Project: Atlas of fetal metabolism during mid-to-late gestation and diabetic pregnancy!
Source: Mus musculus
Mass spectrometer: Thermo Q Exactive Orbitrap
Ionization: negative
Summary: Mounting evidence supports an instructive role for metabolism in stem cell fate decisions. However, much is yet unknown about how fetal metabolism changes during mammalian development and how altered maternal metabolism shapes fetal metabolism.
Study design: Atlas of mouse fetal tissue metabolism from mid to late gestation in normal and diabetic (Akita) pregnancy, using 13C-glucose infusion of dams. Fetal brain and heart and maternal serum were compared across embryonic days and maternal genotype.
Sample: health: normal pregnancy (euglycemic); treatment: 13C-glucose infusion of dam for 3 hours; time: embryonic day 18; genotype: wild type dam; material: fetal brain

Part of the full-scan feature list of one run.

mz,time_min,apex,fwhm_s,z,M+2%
139.0131,9.49,2.0e4,16,-,-
338.9867,9.54,1.3e5,19,-,-
449.0314,9.54,1.0e5,19,-,-
536.0660,9.54,7.8e4,19,-,-
723.9084,9.54,7.8e4,25,1,-
546.4992,9.54,3.9e4,13,-,-
232.9780,9.54,3.8e4,57,-,-
708.0171,9.54,3.0e4,13,-,-
701.9385,9.54,2.9e4,16,-,-
460.0248,9.54,2.7e4,16,-,-
626.4349,9.54,1.9e4,13,-,-
91.0294,9.54,1.6e4,22,-,-
543.9318,9.59,1.2e5,25,-,-
505.9464,9.59,8.5e4,22,-,-
182.9546,9.59,7.3e4,107,-,-
505.9543,9.59,7.0e4,16,3,-
323.0268,9.59,5.5e4,22,-,-
178.9016,9.59,5.3e4,64,-,-
830.4436,9.59,3.3e4,13,-,-
641.9086,9.59,3.3e4,22,-,-
180.5200,9.59,3.3e4,13,-,-
279.4489,9.59,2.7e4,22,-,-
312.4623,9.59,2.7e4,29,-,-
260.8581,9.59,2.3e4,16,-,-
584.9353,9.59,2.3e4,16,-,-
184.9529,9.59,2.2e4,45,-,-
481.0472,9.59,2.2e4,13,-,-
909.9858,9.59,2.2e4,13,-,-
281.2664,9.59,2.1e4,67,-,-
199.0962,9.59,1.8e4,141,-,-
134.0454,9.64,1.7e5,45,-,-
90.9697,9.64,1.7e5,527,-,-
545.9651,9.64,1.2e5,22,1,-
284.9767,9.64,1.1e5,22,2,-
565.9579,9.64,1.1e5,22,2,-
276.9793,9.64,1.1e5,22,2,-
570.9603,9.64,1.1e5,22,1,23
158.9233,9.64,8.8e4,19,-,-
175.0343,9.64,7.9e4,19,-,-
576.9456,9.64,7.3e4,22,2,-
511.0017,9.64,7.2e4,22,-,-
406.0031,9.64,6.7e4,19,-,-
480.9684,9.64,5.4e4,16,-,-
770.4673,9.64,4.9e4,16,-,-
465.4736,9.64,4.8e4,16,-,-
559.9041,9.64,4.6e4,25,-,-
524.9585,9.64,4.5e4,19,-,-
392.9013,9.64,4.5e4,22,-,-
781.4541,9.64,4.4e4,16,2,-
176.0378,9.64,4.0e4,22,-,-
535.9443,9.64,3.7e4,16,-,-
583.9622,9.64,3.6e4,22,-,-
501.0392,9.64,3.6e4,16,-,-
264.9789,9.64,3.4e4,32,-,-
587.9342,9.64,3.4e4,16,-,-
126.4973,9.64,3.3e4,19,-,-
456.0194,9.64,3.3e4,13,-,-
200.9920,9.64,3.0e4,13,-,-
532.9720,9.64,3.0e4,19,-,-
252.9911,9.64,2.9e4,19,-,-
259.0127,9.64,2.5e4,22,-,-
542.9253,9.64,2.4e4,13,-,-
442.9724,9.64,2.2e4,13,-,-
184.9879,9.64,1.7e4,38,-,-
271.4627,9.64,1.6e4,13,-,-
254.9898,9.70,1.5e5,16,-,-
317.0973,9.70,1.2e5,16,-,-
467.0418,9.70,1.1e5,19,1,-
263.0343,9.70,1.1e5,16,-,-
519.0490,9.70,1.0e5,16,-,-
264.0379,9.70,9.6e4,16,-,-
766.0146,9.70,9.6e4,19,1,-
528.4554,9.70,8.1e4,19,1,-
230.9952,9.70,7.8e4,19,-,-
363.0180,9.70,6.7e4,19,-,-
282.0274,9.70,6.5e4,19,-,-
663.0213,9.70,5.0e4,29,-,-
415.0736,9.70,4.5e4,19,-,-
787.9864,9.70,4.3e4,16,-,-
416.9637,9.70,4.1e4,13,-,-
748.0521,9.70,3.2e4,19,-,-
646.9836,9.70,3.2e4,13,-,-
271.9984,9.70,2.7e4,16,-,-
159.0646,9.70,2.6e4,565,-,-
772.0343,9.70,2.5e4,13,-,-
424.9751,9.70,2.3e4,19,-,-
308.9765,9.70,2.2e4,13,-,-
587.9762,9.70,2.0e4,13,-,-
770.0242,9.70,1.6e4,13,-,-
100.0208,9.70,1.3e4,29,-,-
180.0649,9.70,1.2e4,13,-,-
742.0647,9.75,1.3e5,22,1,-
549.9354,9.75,8.5e4,32,1,-
647.9122,9.75,4.8e4,32,-,-
339.0343,9.75,4.1e4,29,-,-
121.0390,9.75,3.0e4,266,-,-
378.9793,9.75,2.6e4,19,-,-
281.0026,9.75,2.6e4,22,-,-
538.9476,9.75,2.5e4,16,-,-
302.0631,9.75,2.5e4,35,-,-
160.9603,9.75,2.4e4,16,-,-
561.9423,9.75,2.3e4,16,-,-
102.0624,9.75,1.9e4,562,-,-
565.9131,9.75,1.8e4,16,-,-
158.0443,9.75,1.7e4,16,-,-
500.0802,9.80,9.8e4,16,-,-
205.0336,9.80,5.2e4,26,-,-
545.0993,9.80,4.8e4,13,-,-
309.5048,9.80,4.4e4,19,-,-
373.0980,9.80,4.0e4,13,-,-
407.0511,9.80,3.7e4,13,-,-
118.9968,9.80,3.2e4,75,-,-
262.9614,9.80,2.4e4,26,-,-
349.0521,9.80,2.2e4,32,-,-
569.1299,9.85,8.6e4,19,-,-
566.1203,9.85,6.4e4,16,1,-
316.0323,9.85,6.2e4,19,-,-
274.1396,9.85,5.5e4,19,-,-
296.0063,9.85,4.8e4,57,-,-
393.0057,9.85,3.3e4,22,-,-
149.0074,9.85,2.9e4,22,-,-
707.0816,9.85,2.3e4,13,-,-
243.0613,9.85,2.3e4,16,-,-
123.9004,9.85,1.6e4,102,-,-
282.9609,9.85,1.6e4,22,-,-
125.0226,9.85,1.4e4,19,-,-
303.0636,9.91,1.4e5,16,-,-
303.0674,9.91,1.2e5,19,-,-
810.0757,9.91,1.1e5,16,1,-
303.1422,9.91,1.1e5,16,-,-
832.0489,9.91,9.7e4,16,-,-
475.0844,9.91,8.2e4,19,-,-
415.5184,9.91,8.1e4,16,-,-
200.0547,9.91,7.9e4,16,-,-
129.0414,9.91,7.8e4,19,-,-
479.0349,9.91,4.2e4,19,-,-
303.1526,9.91,4.1e4,19,-,-
615.2560,9.91,3.1e4,16,-,-
303.0533,9.91,2.8e4,19,-,-
827.2628,9.91,2.4e4,22,-,-
428.0952,9.91,1.6e4,13,-,-
114.9563,9.91,1.4e4,518,-,-
495.1078,9.96,1.7e5,22,1,-
629.1538,9.96,1.3e5,13,1,-
443.0141,9.96,1.2e5,22,1,27
423.0403,9.96,1.2e5,19,-,-
288.0821,9.96,1.1e5,22,-,-
121.5178,9.96,7.8e4,16,-,-
130.5327,9.96,7.5e4,19,-,-
108.0361,9.96,7.3e4,16,-,-
545.1469,9.96,6.9e4,16,-,-
444.0999,9.96,6.8e4,19,-,-
727.1296,9.96,6.5e4,13,-,-
182.9362,9.96,6.3e4,89,-,-
244.0448,9.96,5.5e4,19,-,-
347.0455,9.96,5.5e4,19,-,-
75.7706,9.96,5.2e4,19,-,-
514.1685,9.96,5.2e4,16,-,-
706.0980,9.96,4.8e4,13,-,-
459.0634,9.96,4.8e4,13,-,-
401.0854,9.96,4.7e4,19,-,-
443.0954,9.96,4.0e4,19,-,-
156.0284,9.96,3.9e4,22,-,-
341.0283,9.96,3.8e4,16,-,-
521.0176,9.96,3.3e4,13,-,-
401.0799,9.96,3.3e4,16,-,-
341.0374,9.96,3.3e4,16,-,-
155.0438,9.96,3.2e4,19,-,-
157.0600,9.96,2.0e4,371,-,-
408.0873,9.96,1.8e4,13,-,-
241.0815,9.96,1.5e4,13,-,-
96.9910,9.96,1.4e4,16,-,-
141.0903,9.96,1.3e4,163,-,-
513.1185,10.01,1.2e5,19,1,-
303.0959,10.01,1.2e5,16,-,-
187.9939,10.01,1.0e5,35,-,-
168.9794,10.01,9.3e4,19,-,-
325.0511,10.01,4.0e4,19,-,-
156.0649,10.01,2.7e4,183,-,-
195.0063,10.01,2.1e4,16,-,-
263.0404,10.01,1.9e4,76,-,-
441.0795,10.01,1.8e4,13,-,-
423.9909,10.01,1.7e4,22,-,-
185.0552,10.01,1.2e4,26,-,-
593.1556,10.07,6.5e4,16,-,-
937.2117,10.07,3.3e4,13,-,-
259.0114,10.12,4.2e4,26,-,-
915.2311,10.12,3.5e4,13,-,-
387.0429,10.12,3.3e4,16,-,-
580.5389,10.12,2.6e4,13,2,-
618.5367,10.12,2.2e4,20,-,-
329.0266,10.12,2.0e4,16,-,-
144.0285,10.12,1.9e4,20,-,-
271.0559,10.18,1.2e5,20,-,-
731.0997,10.18,1.0e5,20,1,-
306.0655,10.18,1.0e5,16,2,-
667.0609,10.18,8.6e4,20,1,52
569.5483,10.18,7.4e4,20,2,-
298.0228,10.18,6.9e4,37,-,-
380.0130,10.18,5.4e4,26,-,-
822.2284,10.18,3.8e4,16,-,-
306.5722,10.18,2.9e4,16,-,-
753.0805,10.18,2.9e4,20,-,-
747.0653,10.18,1.9e4,13,-,-
200.9846,10.18,1.8e4,27,-,-
829.0749,10.18,1.7e4,16,-,-
70.3481,10.18,1.6e4,13,-,-
304.0600,10.18,1.4e4,20,-,-
752.1601,10.18,1.4e4,13,-,-
629.5278,10.18,1.3e4,16,-,-
588.0718,10.23,1.9e5,17,1,-
175.9970,10.23,1.7e5,17,-,-
254.9803,10.23,9.5e4,23,-,-
655.1069,10.23,6.1e4,20,1,-
318.0924,10.23,4.2e4,23,-,-
649.0940,10.23,4.0e4,16,-,-
293.5328,10.23,3.6e4,13,-,-
393.0774,10.23,3.6e4,19,-,-
140.0699,10.23,2.8e4,305,-,-
184.0597,10.23,2.5e4,78,-,-
113.0591,10.23,1.6e4,407,-,-
166.0210,10.23,1.4e4,472,-,-
127.0383,10.23,1.2e4,37,-,-
85.0027,10.23,1.0e4,27,-,-
610.1099,10.28,7.2e4,17,-,-
744.0802,10.28,5.6e4,20,-,-
275.0870,10.28,4.8e4,13,-,-
374.9845,10.28,4.3e4,13,-,-
356.3854,10.28,4.2e4,20,3,-
210.9707,10.28,4.0e4,20,-,-
714.2407,10.28,3.6e4,17,-,-
371.5363,10.28,3.5e4,20,-,-
182.9467,10.28,2.5e4,34,-,-
116.9812,10.28,2.4e4,34,-,-
288.9484,10.28,2.0e4,20,-,-
554.1198,10.28,2.0e4,17,-,-
182.9758,10.28,1.6e4,89,-,-
223.0082,10.28,1.5e4,27,-,-
465.9799,10.28,1.5e4,28,-,-
184.9679,10.28,1.4e4,40,-,-
351.0552,10.34,7.9e4,17,-,-
201.1342,10.34,6.1e4,24,-,-
182.9335,10.34,4.7e4,24,-,-
304.0772,10.34,4.0e4,10,-,-
300.0379,10.34,3.6e4,17,-,-
186.9634,10.34,3.3e4,24,-,-
262.9520,10.34,2.6e4,14,-,-
304.5516,10.34,2.1e4,14,-,-
248.0221,10.34,1.5e4,30,-,-
221.1808,10.34,8.6e3,20,-,-
401.0482,10.40,1.4e5,17,1,-
246.0606,10.40,1.3e5,17,-,-
169.9835,10.40,5.4e4,17,-,-
244.9510,10.40,4.0e4,17,-,-
313.0026,10.40,3.8e4,43,-,-
229.0452,10.40,3.8e4,17,-,-
359.0384,10.40,3.4e4,14,-,-
228.0497,10.40,2.4e4,14,-,-
274.0557,10.40,1.7e4,25,-,-
298.0447,10.40,1.2e4,17,-,-
270.9241,10.46,1.9e5,17,-,-
264.9413,10.46,1.8e5,14,-,-
196.9216,10.46,1.6e5,17,-,-
344.0275,10.46,1.1e5,14,-,-
216.9173,10.46,9.9e4,21,-,-
308.0465,10.46,9.5e4,17,-,-
282.9518,10.46,8.6e4,17,-,-
252.9134,10.46,8.0e4,17,-,-
395.0857,10.46,7.7e4,25,1,-
404.0411,10.46,5.4e4,21,-,-
306.9962,10.46,4.4e4,17,-,-
272.9131,10.46,4.1e4,17,-,-
348.9009,10.46,3.8e4,14,-,-
136.9383,10.46,3.6e4,17,-,-
97.9578,10.46,3.3e4,17,-,-
152.9158,10.46,3.1e4,17,-,-
196.9308,10.46,3.0e4,14,-,-
232.8820,10.46,2.9e4,14,-,-
345.0221,10.46,2.6e4,14,-,-
136.9509,10.46,2.1e4,14,-,-
339.0249,10.46,2.1e4,14,-,-
224.9048,10.46,1.9e4,17,-,-
180.9411,10.46,1.7e4,14,-,-
134.9142,10.46,1.7e4,14,-,-
390.9792,10.46,1.2e4,30,-,-
232.8915,10.46,9.1e3,14,-,-
288.9858,10.52,1.4e5,24,-,-
158.9328,10.52,6.8e4,17,-,-
254.9025,10.52,3.3e4,17,-,-
238.8995,10.52,3.2e4,17,-,-
195.9254,10.52,2.7e4,14,-,-
96.9614,10.52,2.1e4,17,-,-
314.8944,10.52,1.9e4,17,-,-
330.0280,10.52,1.5e4,14,-,-
182.9436,10.52,1.2e4,42,-,-
96.9538,10.52,1.2e4,14,-,-
260.8815,10.52,1.2e4,14,-,-
259.9598,10.52,1.1e4,14,-,-
336.8763,10.52,9.1e3,14,-,-
275.0161,10.57,6.4e4,24,1,-
254.9897,10.57,3.3e4,21,-,-
336.0144,10.57,3.1e4,17,-,-
273.0004,10.57,2.0e4,14,-,-
220.5032,10.63,2.6e4,21,-,-
586.0578,10.63,2.3e4,17,-,-
526.9074,10.69,8.1e4,27,1,-
493.9432,10.69,6.5e4,21,2,-
463.9971,10.69,5.5e4,27,-,-
602.9024,10.69,5.4e4,21,1,-
94.9913,10.69,5.1e4,102,-,-
520.9037,10.69,4.6e4,27,-,-
191.0254,10.69,4.6e4,34,-,-
190.9478,10.69,4.2e4,24,-,-
290.9927,10.69,3.6e4,14,-,-
265.4659,10.69,3.2e4,24,-,-
191.0298,10.69,3.1e4,31,-,-
463.9827,10.69,3.0e4,24,-,-
290.9663,10.69,3.0e4,17,-,-
624.8849,10.69,2.9e4,27,-,-
289.9892,10.69,2.7e4,21,-,-
473.4712,10.69,2.7e4,21,-,-
580.9354,10.69,2.5e4,24,-,-
273.4634,10.69,2.5e4,27,-,-
542.9285,10.69,2.5e4,17,-,-
362.0490,10.69,2.4e4,24,-,-
323.0268,10.69,2.2e4,24,-,-
158.9233,10.69,2.1e4,24,-,-
542.8856,10.69,2.0e4,24,-,-
180.5200,10.69,1.8e4,14,-,-
564.9079,10.69,1.7e4,14,-,-
505.4319,10.69,1.7e4,24,-,-
374.9755,10.69,1.6e4,14,-,-
694.0458,10.69,1.6e4,17,-,-
553.9179,10.69,1.6e4,14,-,-
392.9016,10.69,1.4e4,24,-,-
505.4563,10.69,1.3e4,24,-,-
308.9767,10.69,1.3e4,28,-,-
193.0365,10.69,1.2e4,21,-,-
145.0853,10.69,1.2e4,76,-,-
173.1168,10.69,1.1e4,24,-,-
180.0651,10.69,9.3e3,94,-,-
112.0104,10.74,1.9e5,28,-,-
130.0210,10.74,1.3e5,21,-,-
294.9918,10.74,1.3e5,24,-,-
176.0177,10.74,1.2e5,17,-,-
113.0137,10.74,1.1e5,28,-,-
604.0668,10.74,9.1e4,21,1,-
212.9877,10.74,7.9e4,21,-,-
230.9983,10.74,7.3e4,28,-,-
131.0243,10.74,6.3e4,21,-,-
252.9586,10.74,5.9e4,27,-,-
213.0001,10.74,5.6e4,31,-,-
296.9986,10.74,5.2e4,24,1,-
295.9952,10.74,4.5e4,24,-,-
372.9687,10.74,4.1e4,21,1,-
177.0213,10.74,4.0e4,21,-,-
114.0171,10.74,3.8e4,28,-,-
293.9958,10.74,3.3e4,24,-,-
607.0766,10.74,3.1e4,17,-,-
233.0052,10.74,3.1e4,28,-,-
522.9385,10.74,3.0e4,24,-,-
214.9946,10.74,3.0e4,28,-,-
86.0311,10.74,3.0e4,21,-,-
213.9915,10.74,2.9e4,21,-,-
300.9491,10.74,2.8e4,24,-,-
232.0017,10.74,2.6e4,28,-,-
215.0073,10.74,2.6e4,21,-,-
610.0867,10.74,2.5e4,21,-,-
240.9756,10.74,2.4e4,27,-,-
310.9662,10.74,2.0e4,17,-,-
310.9770,10.74,1.9e4,24,-,-
487.9753,10.74,1.7e4,17,-,-
253.0850,10.74,1.0e4,125,-,-
163.0596,10.74,9.8e3,34,-,-
366.0245,10.80,7.9e4,17,1,-
182.9546,10.80,6.4e4,133,-,-
191.0462,10.80,5.7e4,38,-,-
191.0885,10.80,5.6e4,28,-,-
190.9833,10.80,3.4e4,17,-,-
606.0732,10.80,3.3e4,21,-,-
214.0034,10.80,2.6e4,28,-,-
193.0962,10.80,2.5e4,24,-,-
88.0103,10.80,2.3e4,28,-,-
192.0925,10.80,2.3e4,24,-,-
192.9939,10.80,2.3e4,34,-,-
234.9823,10.80,2.1e4,31,-,-
191.9905,10.80,2.1e4,38,-,-
608.0800,10.80,2.0e4,14,1,-
252.9805,10.80,2.0e4,31,-,-
526.9252,10.80,1.7e4,38,-,-
190.9984,10.80,1.7e4,31,-,-
548.8914,10.80,1.6e4,28,-,-
191.0039,10.80,1.6e4,31,-,-
372.0447,10.80,1.5e4,14,-,-
216.0103,10.80,1.1e4,14,-,-
232.9958,10.80,1.0e4,14,-,-
193.9984,10.80,9.4e3,20,-,-
262.0556,10.86,9.5e4,20,-,-
528.9076,10.86,1.4e4,21,-,-
170.4940,10.86,1.4e4,17,-,-
